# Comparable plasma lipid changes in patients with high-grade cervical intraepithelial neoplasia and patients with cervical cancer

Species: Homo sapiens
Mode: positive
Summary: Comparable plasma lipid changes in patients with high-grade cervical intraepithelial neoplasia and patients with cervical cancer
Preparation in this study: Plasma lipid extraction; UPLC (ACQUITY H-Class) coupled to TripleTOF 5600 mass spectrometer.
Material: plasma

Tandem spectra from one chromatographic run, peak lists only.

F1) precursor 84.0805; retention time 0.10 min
  m/z = 84.0084 h = 3
  m/z = 84.0447 h = 3
  m/z = 84.0525 h = 3
  m/z = 84.0823 h = 100
  m/z = 84.0862 h = 52

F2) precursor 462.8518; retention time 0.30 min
  m/z = 59.0665 h = 5
  m/z = 342.0311 h = 15
  m/z = 400.8770 h = 10
  m/z = 430.0837 h = 21
  m/z = 430.0896 h = 42
  m/z = 446.1026 h = 15
  m/z = 446.1175 h = 37
  m/z = 446.1265 h = 100
  m/z = 446.1384 h = 42

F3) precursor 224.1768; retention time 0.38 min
  m/z = 79.0728 h = 16
  m/z = 84.0784 h = 16
  m/z = 140.1140 h = 16
  m/z = 141.1126 h = 16
  m/z = 141.1445 h = 16
  m/z = 145.1286 h = 16
  m/z = 165.0541 h = 51
  m/z = 182.0886 h = 33
  m/z = 207.1619 h = 100
  m/z = 224.1751 h = 67

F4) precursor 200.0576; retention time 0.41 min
  m/z = 98.9738 h = 80
  m/z = 98.9766 h = 100
  m/z = 98.9823 h = 45
  m/z = 140.0015 h = 85
  m/z = 140.0048 h = 75
  m/z = 158.9912 h = 25
  m/z = 158.9965 h = 55
  m/z = 159.0161 h = 20
  m/z = 159.0322 h = 30
  m/z = 200.0565 h = 30

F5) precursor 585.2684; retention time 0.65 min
  m/z = 298.9151 h = 5
  m/z = 299.1276 h = 10
  m/z = 299.1349 h = 30
  m/z = 299.1399 h = 55
  m/z = 461.4298 h = 5
  m/z = 467.7520 h = 5
  m/z = 469.7802 h = 5
  m/z = 502.2856 h = 5
  m/z = 585.2650 h = 100
  m/z = 585.2753 h = 50

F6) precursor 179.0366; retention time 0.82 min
  m/z = 89.0614 h = 22
  m/z = 120.0514 h = 22
  m/z = 120.9821 h = 45
  m/z = 161.0610 h = 22
  m/z = 179.0351 h = 100

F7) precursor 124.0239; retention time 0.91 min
  m/z = 80.0621 h = 11
  m/z = 82.9949 h = 77
  m/z = 82.9988 h = 100
  m/z = 83.0014 h = 55
  m/z = 83.0619 h = 11
  m/z = 83.0657 h = 22
  m/z = 88.0245 h = 11
  m/z = 124.0206 h = 66
  m/z = 124.0237 h = 100
  m/z = 124.0269 h = 77

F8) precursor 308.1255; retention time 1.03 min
  m/z = 85.0881 h = 4
  m/z = 223.1159 h = 4
  m/z = 308.1239 h = 100

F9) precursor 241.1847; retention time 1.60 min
  m/z = 58.0739 h = 20
  m/z = 180.9747 h = 51
  m/z = 180.9804 h = 100
  m/z = 223.2110 h = 20
  m/z = 241.1871 h = 100

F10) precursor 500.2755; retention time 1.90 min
  m/z = 62.0594 h = 3
  m/z = 359.2539 h = 7
  m/z = 482.2599 h = 7
  m/z = 500.2690 h = 71
  m/z = 500.2784 h = 100

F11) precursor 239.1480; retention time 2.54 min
  m/z = 84.0809 h = 15
  m/z = 89.0601 h = 10
  m/z = 89.0641 h = 15
  m/z = 133.0813 h = 15
  m/z = 197.0903 h = 10
  m/z = 197.1399 h = 15
  m/z = 221.1385 h = 5
  m/z = 221.1931 h = 10
  m/z = 222.1586 h = 5
  m/z = 239.1505 h = 100

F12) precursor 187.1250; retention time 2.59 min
  m/z = 59.0581 h = 3
  m/z = 71.9876 h = 3
  m/z = 88.0209 h = 10
  m/z = 145.1015 h = 14
  m/z = 169.9677 h = 7
  m/z = 187.1219 h = 76
  m/z = 187.1258 h = 100

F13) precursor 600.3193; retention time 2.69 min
  m/z = 518.2915 h = 10
  m/z = 518.3109 h = 20
  m/z = 518.3173 h = 40
  m/z = 518.3237 h = 40
  m/z = 540.3129 h = 25
  m/z = 600.3149 h = 100
  m/z = 600.3219 h = 90

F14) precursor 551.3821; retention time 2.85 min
  m/z = 105.0670 h = 5
  m/z = 146.9844 h = 5
  m/z = 179.1223 h = 5
  m/z = 296.0909 h = 5
  m/z = 489.1342 h = 5
  m/z = 492.2545 h = 5
  m/z = 492.2921 h = 5
  m/z = 493.3460 h = 5
  m/z = 507.1967 h = 5
  m/z = 551.3814 h = 100

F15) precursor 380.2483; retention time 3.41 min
  m/z = 102.1290 h = 22
  m/z = 321.2030 h = 78
  m/z = 321.2156 h = 57
  m/z = 339.1755 h = 14
  m/z = 363.2865 h = 14
  m/z = 363.3216 h = 14
  m/z = 380.2492 h = 100

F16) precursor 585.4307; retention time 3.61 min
  m/z = 567.4108 h = 17
  m/z = 579.4384 h = 5
  m/z = 585.4260 h = 72
  m/z = 585.4328 h = 100

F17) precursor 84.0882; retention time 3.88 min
  m/z = 84.0420 h = 4
  m/z = 84.0536 h = 8
  m/z = 84.0796 h = 96
  m/z = 84.0822 h = 100

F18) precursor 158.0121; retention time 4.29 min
  m/z = 97.9951 h = 5
  m/z = 98.9738 h = 62
  m/z = 98.9780 h = 54
  m/z = 99.0497 h = 2
  m/z = 116.9430 h = 3
  m/z = 139.9997 h = 3
  m/z = 158.0092 h = 100
  m/z = 158.0145 h = 56

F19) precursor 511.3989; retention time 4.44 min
  m/z = 104.1076 h = 5
  m/z = 104.1191 h = 5
  m/z = 132.1377 h = 5
  m/z = 347.9664 h = 5
  m/z = 350.0728 h = 5
  m/z = 386.9064 h = 5
  m/z = 423.1808 h = 5
  m/z = 426.8596 h = 5
  m/z = 511.3915 h = 84
  m/z = 511.3979 h = 100

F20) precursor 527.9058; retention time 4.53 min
  m/z = 129.1051 h = 4
  m/z = 384.7339 h = 8
  m/z = 519.3857 h = 26
  m/z = 519.9074 h = 13
  m/z = 527.8985 h = 100
  m/z = 527.9050 h = 78
  m/z = 527.9114 h = 78

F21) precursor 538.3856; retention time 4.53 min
  m/z = 505.1079 h = 18
  m/z = 521.1356 h = 18
  m/z = 538.3802 h = 86
  m/z = 538.3868 h = 100

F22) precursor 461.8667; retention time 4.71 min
  m/z = 341.0205 h = 43
  m/z = 429.0821 h = 43
  m/z = 445.1004 h = 29
  m/z = 445.1123 h = 100
  m/z = 445.1183 h = 71
  m/z = 445.1242 h = 71
  m/z = 453.3475 h = 22
  m/z = 461.8615 h = 43

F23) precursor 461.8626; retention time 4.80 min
  m/z = 429.0789 h = 20
  m/z = 429.0936 h = 25
  m/z = 445.1031 h = 30
  m/z = 445.1091 h = 45
  m/z = 445.1150 h = 100
  m/z = 445.1210 h = 40
  m/z = 445.1270 h = 50
  m/z = 445.1359 h = 25
  m/z = 453.3472 h = 25
  m/z = 461.8643 h = 30

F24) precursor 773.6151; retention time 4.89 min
  m/z = 155.0998 h = 4
  m/z = 222.1398 h = 4
  m/z = 685.8960 h = 4
  m/z = 711.8316 h = 4
  m/z = 711.9522 h = 4
  m/z = 712.0917 h = 4
  m/z = 720.3461 h = 4
  m/z = 773.6117 h = 100
  m/z = 773.6196 h = 50

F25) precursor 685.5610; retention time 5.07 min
  m/z = 133.0878 h = 5
  m/z = 355.0713 h = 10
  m/z = 685.5575 h = 85
  m/z = 685.5649 h = 100

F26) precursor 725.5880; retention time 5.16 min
  m/z = 59.0708 h = 8
  m/z = 725.5877 h = 100

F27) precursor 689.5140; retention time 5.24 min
  m/z = 387.3356 h = 5
  m/z = 585.8642 h = 5
  m/z = 593.9284 h = 5
  m/z = 689.5040 h = 100
  m/z = 689.5189 h = 75

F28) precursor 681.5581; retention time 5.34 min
  m/z = 681.4766 h = 48
  m/z = 681.4914 h = 48
  m/z = 681.5024 h = 87
  m/z = 681.5098 h = 77
  m/z = 681.5209 h = 48
  m/z = 681.5467 h = 29
  m/z = 681.5615 h = 100
  m/z = 681.5762 h = 57
  m/z = 681.5873 h = 38
  m/z = 682.0115 h = 43

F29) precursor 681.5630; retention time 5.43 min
  m/z = 681.4683 h = 24
  m/z = 681.4830 h = 48
  m/z = 681.4941 h = 100
  m/z = 681.5200 h = 33
  m/z = 681.5310 h = 24
  m/z = 681.5421 h = 43
  m/z = 681.5532 h = 71
  m/z = 681.5716 h = 71
  m/z = 681.9958 h = 48
  m/z = 682.0106 h = 24

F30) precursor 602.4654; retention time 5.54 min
  m/z = 134.0874 h = 6
  m/z = 602.4566 h = 100
  m/z = 602.4670 h = 79

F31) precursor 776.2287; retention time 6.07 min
  m/z = 371.1030 h = 17
  m/z = 741.1985 h = 17
  m/z = 776.2220 h = 83
  m/z = 776.2338 h = 100

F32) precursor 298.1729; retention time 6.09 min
  m/z = 59.0621 h = 24
  m/z = 121.1020 h = 24
  m/z = 164.1493 h = 24
  m/z = 248.2353 h = 38
  m/z = 248.2464 h = 38
  m/z = 256.9657 h = 24
  m/z = 266.2457 h = 50
  m/z = 266.2549 h = 100
  m/z = 266.2964 h = 12
  m/z = 281.2262 h = 24

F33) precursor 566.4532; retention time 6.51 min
  m/z = 60.0675 h = 3
  m/z = 80.9521 h = 3
  m/z = 104.1162 h = 3
  m/z = 124.9965 h = 3
  m/z = 440.7563 h = 3
  m/z = 463.9136 h = 3
  m/z = 481.9335 h = 3
  m/z = 483.2433 h = 3
  m/z = 504.9086 h = 3
  m/z = 566.4494 h = 100

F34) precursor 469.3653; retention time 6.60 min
  m/z = 99.1202 h = 5
  m/z = 398.0669 h = 5
  m/z = 407.9201 h = 5
  m/z = 411.2513 h = 5
  m/z = 411.3058 h = 5
  m/z = 430.3676 h = 5
  m/z = 460.8445 h = 10
  m/z = 469.3610 h = 100
  m/z = 469.3672 h = 47

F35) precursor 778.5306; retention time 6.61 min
  m/z = 60.0839 h = 3
  m/z = 184.0744 h = 3
  m/z = 613.9199 h = 3
  m/z = 672.8252 h = 3
  m/z = 690.7989 h = 3
  m/z = 696.8204 h = 3
  m/z = 716.6484 h = 3
  m/z = 716.7354 h = 3
  m/z = 778.5263 h = 60
  m/z = 778.5381 h = 100

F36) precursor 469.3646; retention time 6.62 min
  m/z = 216.9041 h = 5
  m/z = 367.0288 h = 5
  m/z = 390.3583 h = 5
  m/z = 405.1826 h = 5
  m/z = 407.8861 h = 5
  m/z = 408.9225 h = 5
  m/z = 409.1340 h = 5
  m/z = 411.0539 h = 5
  m/z = 469.3613 h = 83
  m/z = 469.3705 h = 100

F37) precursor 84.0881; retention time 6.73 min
  m/z = 84.0447 h = 10
  m/z = 84.0796 h = 100
  m/z = 84.0835 h = 82
  m/z = 84.0874 h = 45

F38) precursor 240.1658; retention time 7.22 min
  m/z = 84.0848 h = 39
  m/z = 127.0822 h = 61
  m/z = 127.0886 h = 100
  m/z = 180.9762 h = 80
  m/z = 223.1492 h = 20
  m/z = 234.2528 h = 20

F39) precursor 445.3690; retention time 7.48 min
  m/z = 59.0643 h = 10
  m/z = 59.0686 h = 10
  m/z = 139.0720 h = 10
  m/z = 307.2953 h = 13
  m/z = 428.3763 h = 13
  m/z = 445.3649 h = 94
  m/z = 445.3708 h = 100

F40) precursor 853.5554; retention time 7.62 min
  m/z = 576.4933 h = 11
  m/z = 576.5001 h = 16
  m/z = 830.5496 h = 11
  m/z = 836.5010 h = 16
  m/z = 853.5579 h = 100

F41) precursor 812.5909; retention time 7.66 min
  m/z = 754.5052 h = 35
  m/z = 754.5284 h = 92
  m/z = 754.5362 h = 100
  m/z = 754.5518 h = 43
  m/z = 754.5673 h = 30
  m/z = 812.5814 h = 56
  m/z = 812.5894 h = 57
  m/z = 812.6015 h = 57

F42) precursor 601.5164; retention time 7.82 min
  m/z = 149.0262 h = 8
  m/z = 601.5128 h = 100
  m/z = 601.5197 h = 87

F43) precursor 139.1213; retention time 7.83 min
  m/z = 56.0555 h = 5
  m/z = 80.9507 h = 5
  m/z = 83.0476 h = 5
  m/z = 91.0511 h = 5
  m/z = 93.0668 h = 5
  m/z = 95.0868 h = 5
  m/z = 97.0755 h = 30
  m/z = 97.0783 h = 10
  m/z = 139.1201 h = 100
  m/z = 139.1234 h = 70

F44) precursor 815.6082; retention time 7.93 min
  m/z = 599.4950 h = 15
  m/z = 757.5276 h = 31
  m/z = 757.5431 h = 77
  m/z = 757.5548 h = 77
  m/z = 757.5626 h = 53
  m/z = 757.5703 h = 46
  m/z = 757.5898 h = 38
  m/z = 806.5633 h = 23
  m/z = 815.5968 h = 94
  m/z = 815.6089 h = 100

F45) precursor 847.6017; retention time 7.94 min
  m/z = 570.5349 h = 99
  m/z = 570.5416 h = 83
  m/z = 570.5518 h = 57
  m/z = 570.5686 h = 27
  m/z = 830.5332 h = 23
  m/z = 830.5494 h = 34
  m/z = 830.5698 h = 72
  m/z = 830.5779 h = 57
  m/z = 830.5942 h = 45
  m/z = 847.5994 h = 100

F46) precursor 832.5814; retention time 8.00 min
  m/z = 571.5522 h = 11
  m/z = 572.5389 h = 22
  m/z = 792.5499 h = 16
  m/z = 832.5763 h = 95
  m/z = 832.5886 h = 100

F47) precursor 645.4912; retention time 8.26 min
  m/z = 59.0634 h = 8
  m/z = 571.5853 h = 4
  m/z = 586.4318 h = 4
  m/z = 614.2457 h = 4
  m/z = 643.4780 h = 8
  m/z = 645.4831 h = 100
  m/z = 645.4938 h = 92

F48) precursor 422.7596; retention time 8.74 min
  m/z = 367.1886 h = 46
  m/z = 367.1994 h = 32
  m/z = 367.2075 h = 16
  m/z = 422.7546 h = 49
  m/z = 422.7604 h = 100

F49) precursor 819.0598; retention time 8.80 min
  m/z = 806.5443 h = 12
  m/z = 807.4232 h = 8
  m/z = 807.5557 h = 100
  m/z = 807.5718 h = 96
  m/z = 807.5798 h = 73
  m/z = 808.5718 h = 19
  m/z = 808.5839 h = 23
  m/z = 809.5846 h = 12
  m/z = 819.0635 h = 34
  m/z = 819.0716 h = 53

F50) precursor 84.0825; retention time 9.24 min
  m/z = 84.0476 h = 10
  m/z = 84.0606 h = 10
  m/z = 84.0761 h = 25
  m/z = 84.0826 h = 100
  m/z = 84.0852 h = 85
  m/z = 84.1072 h = 5

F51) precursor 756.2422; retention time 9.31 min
  m/z = 184.0768 h = 100

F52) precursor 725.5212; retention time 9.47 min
  m/z = 298.2000 h = 4
  m/z = 584.4933 h = 12
  m/z = 584.5240 h = 21
  m/z = 585.5082 h = 4
  m/z = 617.3801 h = 4
  m/z = 725.5112 h = 50
  m/z = 725.5188 h = 71
  m/z = 725.5302 h = 100

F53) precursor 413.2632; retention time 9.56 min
  m/z = 59.0614 h = 4
  m/z = 127.1449 h = 4
  m/z = 189.0130 h = 4
  m/z = 295.9455 h = 4
  m/z = 301.1404 h = 4
  m/z = 319.1988 h = 4
  m/z = 330.1327 h = 4
  m/z = 331.0472 h = 4
  m/z = 413.2573 h = 100
  m/z = 413.2659 h = 91

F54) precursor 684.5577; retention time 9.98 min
  m/z = 667.5363 h = 10
  m/z = 684.5521 h = 100
  m/z = 684.5632 h = 65

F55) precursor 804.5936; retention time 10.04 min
  m/z = 746.5385 h = 29
  m/z = 746.5540 h = 66
  m/z = 746.5809 h = 40
  m/z = 804.5894 h = 100
  m/z = 804.5974 h = 84

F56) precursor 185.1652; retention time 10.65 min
  m/z = 57.0751 h = 14
  m/z = 84.0789 h = 28
  m/z = 84.0841 h = 44
  m/z = 108.0765 h = 28
  m/z = 167.1099 h = 14
  m/z = 167.9860 h = 14
  m/z = 168.0647 h = 14
  m/z = 168.1508 h = 14
  m/z = 170.1059 h = 28
  m/z = 185.1673 h = 100

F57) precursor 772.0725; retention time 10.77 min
  m/z = 760.5706 h = 55
  m/z = 761.5801 h = 33
  m/z = 761.5995 h = 45
  m/z = 762.5786 h = 39
  m/z = 762.6098 h = 45
  m/z = 772.0656 h = 89
  m/z = 772.0734 h = 100
  m/z = 772.0812 h = 83

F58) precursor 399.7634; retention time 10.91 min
  m/z = 295.1973 h = 8
  m/z = 321.1985 h = 16
  m/z = 321.2087 h = 44
  m/z = 321.2137 h = 44
  m/z = 321.2239 h = 16
  m/z = 399.7635 h = 100

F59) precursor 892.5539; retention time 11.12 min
  m/z = 834.5723 h = 13
  m/z = 834.6172 h = 20
  m/z = 848.5736 h = 20
  m/z = 848.5942 h = 20
  m/z = 892.5505 h = 100

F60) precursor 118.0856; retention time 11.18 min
  m/z = 58.0645 h = 5
  m/z = 58.0742 h = 11
  m/z = 59.0777 h = 11
  m/z = 72.0848 h = 16
  m/z = 86.0937 h = 16
  m/z = 86.0976 h = 54
  m/z = 86.1029 h = 22
  m/z = 101.1182 h = 16
  m/z = 118.0848 h = 99
  m/z = 118.0878 h = 100

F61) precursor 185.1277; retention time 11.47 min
  m/z = 55.0638 h = 50
  m/z = 84.0774 h = 100
  m/z = 84.0877 h = 100
  m/z = 126.0890 h = 100
  m/z = 167.1461 h = 100

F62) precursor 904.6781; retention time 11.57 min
  m/z = 133.0932 h = 6
  m/z = 846.6095 h = 12
  m/z = 846.6382 h = 43
  m/z = 873.6840 h = 12
  m/z = 904.6659 h = 100
  m/z = 904.6829 h = 95

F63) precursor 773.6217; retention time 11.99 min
  m/z = 184.0688 h = 12
  m/z = 747.5931 h = 12
  m/z = 773.6177 h = 99
  m/z = 773.6255 h = 100

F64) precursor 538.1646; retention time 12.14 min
  m/z = 147.0682 h = 6
  m/z = 283.0408 h = 12
  m/z = 505.0912 h = 12
  m/z = 505.1007 h = 25
  m/z = 521.1249 h = 12
  m/z = 538.1629 h = 100
  m/z = 538.1694 h = 100

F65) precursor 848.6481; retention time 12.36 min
  m/z = 848.4955 h = 13
  m/z = 848.5038 h = 16
  m/z = 848.5532 h = 13
  m/z = 848.5984 h = 22
  m/z = 848.6231 h = 60
  m/z = 848.6313 h = 100
  m/z = 848.6437 h = 91
  m/z = 848.6602 h = 94
  m/z = 848.6890 h = 43
  m/z = 848.7014 h = 20

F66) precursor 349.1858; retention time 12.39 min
  m/z = 84.0822 h = 8
  m/z = 332.0058 h = 16
  m/z = 349.1880 h = 100

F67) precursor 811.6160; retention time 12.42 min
  m/z = 753.5698 h = 19
  m/z = 811.6107 h = 100
  m/z = 811.6187 h = 67

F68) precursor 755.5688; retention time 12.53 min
  m/z = 171.1131 h = 5
  m/z = 192.1823 h = 5
  m/z = 596.5549 h = 5
  m/z = 600.5474 h = 5
  m/z = 600.8140 h = 5
  m/z = 605.9088 h = 5
  m/z = 614.5540 h = 5
  m/z = 629.9521 h = 5
  m/z = 755.5614 h = 100
  m/z = 755.5731 h = 69

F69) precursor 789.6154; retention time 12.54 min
  m/z = 184.0723 h = 10
  m/z = 265.1649 h = 5
  m/z = 789.6146 h = 100
  m/z = 789.6226 h = 58

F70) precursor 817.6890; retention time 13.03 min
  m/z = 759.6014 h = 24
  m/z = 759.6092 h = 40
  m/z = 759.6248 h = 83
  m/z = 759.6364 h = 100
  m/z = 759.6559 h = 66
  m/z = 817.6798 h = 98
  m/z = 817.6960 h = 76

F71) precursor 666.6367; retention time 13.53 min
  m/z = 131.0888 h = 4
  m/z = 666.6272 h = 100
  m/z = 666.6345 h = 76
  m/z = 666.6454 h = 97

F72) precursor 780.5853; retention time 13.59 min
  m/z = 121.0351 h = 5
  m/z = 780.5776 h = 89
  m/z = 780.5854 h = 83
  m/z = 780.5934 h = 100

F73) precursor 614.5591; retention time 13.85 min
  m/z = 313.2683 h = 14
  m/z = 340.2847 h = 14
  m/z = 579.5130 h = 47
  m/z = 579.5232 h = 70
  m/z = 579.5436 h = 32
  m/z = 597.5313 h = 19
  m/z = 614.5499 h = 68
  m/z = 614.5604 h = 100

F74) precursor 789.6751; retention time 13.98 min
  m/z = 184.0760 h = 8
  m/z = 789.6708 h = 100
  m/z = 789.6787 h = 80

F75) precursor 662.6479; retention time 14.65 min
  m/z = 644.5953 h = 24
  m/z = 644.6168 h = 29
  m/z = 644.6240 h = 38
  m/z = 644.6312 h = 62
  m/z = 644.6383 h = 33
  m/z = 644.6490 h = 48
  m/z = 662.6450 h = 100

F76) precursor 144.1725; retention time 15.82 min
  m/z = 60.0468 h = 25
  m/z = 60.0544 h = 16
  m/z = 102.0877 h = 33
  m/z = 102.0905 h = 50
  m/z = 102.0963 h = 25
  m/z = 144.1716 h = 100

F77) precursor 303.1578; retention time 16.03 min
  m/z = 59.0643 h = 100

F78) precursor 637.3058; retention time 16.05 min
  m/z = 637.2889 h = 100
  m/z = 637.2960 h = 97
  m/z = 637.3031 h = 100
  m/z = 637.3102 h = 100
  m/z = 637.3174 h = 94
  m/z = 637.4601 h = 90
  m/z = 637.4708 h = 84
  m/z = 637.4814 h = 71
  m/z = 637.5029 h = 65
  m/z = 637.5243 h = 68

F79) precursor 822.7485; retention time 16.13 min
  m/z = 551.5100 h = 14
  m/z = 822.7374 h = 100
  m/z = 822.7495 h = 70
  m/z = 822.7576 h = 74

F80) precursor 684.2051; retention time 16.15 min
  m/z = 684.1671 h = 37
  m/z = 684.1782 h = 37
  m/z = 684.1855 h = 47
  m/z = 684.1929 h = 53
  m/z = 684.2003 h = 100
  m/z = 684.2114 h = 63
  m/z = 684.2188 h = 53
  m/z = 684.2299 h = 37
  m/z = 684.5441 h = 69
  m/z = 684.5663 h = 31

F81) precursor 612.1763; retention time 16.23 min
  m/z = 612.1467 h = 16
  m/z = 612.1677 h = 53
  m/z = 612.1747 h = 100
  m/z = 612.1887 h = 84
  m/z = 612.2096 h = 21
  m/z = 612.3635 h = 21
  m/z = 612.4893 h = 31
  m/z = 612.5033 h = 31
  m/z = 612.5103 h = 26
  m/z = 612.5243 h = 21

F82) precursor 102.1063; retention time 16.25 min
  m/z = 58.0684 h = 21
  m/z = 60.0478 h = 100
  m/z = 60.0850 h = 95
  m/z = 74.0979 h = 49

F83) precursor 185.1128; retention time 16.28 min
  m/z = 84.0781 h = 10
  m/z = 84.0807 h = 17
  m/z = 126.0868 h = 10
  m/z = 142.9692 h = 7
  m/z = 143.0773 h = 7
  m/z = 167.1583 h = 7
  m/z = 167.9758 h = 7
  m/z = 185.1105 h = 40
  m/z = 185.1144 h = 100

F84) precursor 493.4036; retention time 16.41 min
  m/z = 102.1292 h = 34
  m/z = 435.2565 h = 100
  m/z = 435.2624 h = 100
  m/z = 435.2742 h = 76
  m/z = 435.2830 h = 31
  m/z = 493.3968 h = 31
  m/z = 493.4093 h = 45

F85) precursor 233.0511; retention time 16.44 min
  m/z = 132.0044 h = 13
  m/z = 156.0000 h = 9
  m/z = 173.0255 h = 30
  m/z = 173.0292 h = 48
  m/z = 173.0347 h = 100
  m/z = 175.0011 h = 9
  m/z = 233.0542 h = 83

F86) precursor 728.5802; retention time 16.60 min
  m/z = 711.5718 h = 12
  m/z = 728.5759 h = 100
  m/z = 728.5873 h = 100

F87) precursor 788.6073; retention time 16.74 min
  m/z = 788.4454 h = 18
  m/z = 788.4850 h = 18
  m/z = 788.5366 h = 13
  m/z = 788.5763 h = 37
  m/z = 788.5842 h = 37
  m/z = 788.5961 h = 41
  m/z = 788.6080 h = 63
  m/z = 788.6160 h = 100
  m/z = 788.6279 h = 32
  m/z = 788.6358 h = 28

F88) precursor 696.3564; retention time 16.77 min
  m/z = 59.0652 h = 15
  m/z = 696.3542 h = 100
  m/z = 696.3655 h = 95

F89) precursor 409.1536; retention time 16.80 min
  m/z = 172.1178 h = 8
  m/z = 351.1714 h = 12
  m/z = 351.1767 h = 12
  m/z = 392.2896 h = 12
  m/z = 409.1482 h = 60
  m/z = 409.1539 h = 100
  m/z = 409.1597 h = 88

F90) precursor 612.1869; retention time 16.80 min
  m/z = 551.9091 h = 9
  m/z = 554.0189 h = 9
  m/z = 612.1782 h = 100
  m/z = 612.1922 h = 82

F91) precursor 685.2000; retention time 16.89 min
  m/z = 407.2269 h = 11
  m/z = 625.2651 h = 11
  m/z = 685.1953 h = 100
  m/z = 685.2064 h = 83

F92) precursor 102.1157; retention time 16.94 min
  m/z = 58.0684 h = 17
  m/z = 60.0467 h = 100
  m/z = 60.0850 h = 81
  m/z = 74.0967 h = 35
  m/z = 74.0992 h = 38

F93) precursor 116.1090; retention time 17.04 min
  m/z = 72.0843 h = 5
  m/z = 74.0979 h = 100

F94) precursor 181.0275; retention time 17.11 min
  m/z = 122.9653 h = 20
  m/z = 122.9747 h = 35
  m/z = 122.9825 h = 25
  m/z = 139.9948 h = 50
  m/z = 139.9981 h = 45
  m/z = 163.9679 h = 15
  m/z = 163.9932 h = 20
  m/z = 181.0293 h = 100

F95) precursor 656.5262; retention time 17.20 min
  m/z = 639.3030 h = 22
  m/z = 656.5186 h = 83
  m/z = 656.5330 h = 100

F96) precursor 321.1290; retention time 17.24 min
  m/z = 59.0633 h = 9
  m/z = 321.1243 h = 100
  m/z = 321.1293 h = 91

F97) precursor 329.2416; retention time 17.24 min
  m/z = 98.9838 h = 40
  m/z = 174.9880 h = 46
  m/z = 174.9918 h = 73
  m/z = 174.9955 h = 20
  m/z = 176.9880 h = 27
  m/z = 246.9475 h = 20
  m/z = 250.9960 h = 27
  m/z = 252.9922 h = 54
  m/z = 252.9967 h = 27
  m/z = 329.2415 h = 100

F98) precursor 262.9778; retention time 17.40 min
  m/z = 104.9918 h = 41
  m/z = 132.1346 h = 25
  m/z = 262.9774 h = 100

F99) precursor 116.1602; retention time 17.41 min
  m/z = 72.0795 h = 5
  m/z = 72.0879 h = 3
  m/z = 74.0991 h = 100

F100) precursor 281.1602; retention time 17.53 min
  m/z = 149.0213 h = 24
  m/z = 150.0233 h = 33
  m/z = 150.0268 h = 38
  m/z = 151.0270 h = 57
  m/z = 151.0305 h = 29
  m/z = 151.0340 h = 19
  m/z = 206.0910 h = 24
  m/z = 207.0860 h = 33
  m/z = 207.0901 h = 33
  m/z = 281.1643 h = 100
